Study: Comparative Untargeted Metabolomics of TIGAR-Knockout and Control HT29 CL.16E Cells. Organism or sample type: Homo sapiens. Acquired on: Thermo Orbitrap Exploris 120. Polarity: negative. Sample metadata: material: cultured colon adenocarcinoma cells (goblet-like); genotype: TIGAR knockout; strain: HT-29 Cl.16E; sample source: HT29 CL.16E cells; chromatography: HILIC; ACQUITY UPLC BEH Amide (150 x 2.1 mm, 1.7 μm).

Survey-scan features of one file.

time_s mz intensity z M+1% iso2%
540 119.0171 8.4e6 - - -
540 94.9806 2.9e7 - - -
540 76.9701 1.2e7 - - -
541 76.9700 1.4e7 - - -
542 94.9806 3.0e7 - - -
543 182.9641 3.5e7 - - -
545 94.9806 3.3e7 - - -
546 255.2330 8.2e6 1 18 -
547 94.9806 3.4e7 - - -
547 76.9700 1.3e7 - - -
549 76.9700 1.2e7 - - -
551 119.0170 8.4e6 - - -
552 119.0171 6.6e6 - - -
554 184.9612 9.0e6 - - -
555 76.9700 8.5e6 - - -
555 119.0170 8.0e6 - - -
555 76.9700 8.9e6 - - -
556 119.0170 7.4e6 - - -
559 76.9700 8.4e6 - - -
559 94.9806 2.2e7 - - -
562 76.9700 8.4e6 - - -
562 184.9612 8.2e6 - - -
564 76.9700 8.2e6 - - -
564 135.9451 8.1e6 - - -
565 184.9612 7.7e6 - - -
568 94.9806 2.1e7 - - -
569 76.9700 8.8e6 - - -
569 119.0170 6.9e6 - - -
570 94.9806 2.1e7 - - -
572 76.9700 7.5e6 - - -
573 135.9451 9.2e6 - - -
573 76.9700 7.8e6 - - -
574 94.9806 2.0e7 - - -
577 135.9451 9.6e6 - - -
578 94.9806 2.1e7 - - -
579 135.9451 9.1e6 - - -
581 94.9807 1.9e7 1 1 -
583 94.9806 2.2e7 - - -
583 135.9451 1.1e7 - - -
583 76.9700 8.0e6 - - -
583 94.9806 1.9e7 - - -
584 94.9806 2.0e7 1 1 -
585 76.9700 7.3e6 - - -
585 184.9612 7.2e6 - - -
585 94.9806 2.1e7 - - -
587 135.9451 1.0e7 - - -
588 94.9806 2.1e7 - - -
590 94.9806 2.0e7 - - -
591 76.9701 6.4e6 - - -
592 94.9806 2.0e7 - - -
595 94.9806 1.9e7 1 1 -
595 135.9451 9.9e6 - - -
596 94.9806 2.2e7 - - -
596 76.9700 7.9e6 - - -
596 184.9612 7.4e6 - - -
598 76.9700 7.2e6 - - -
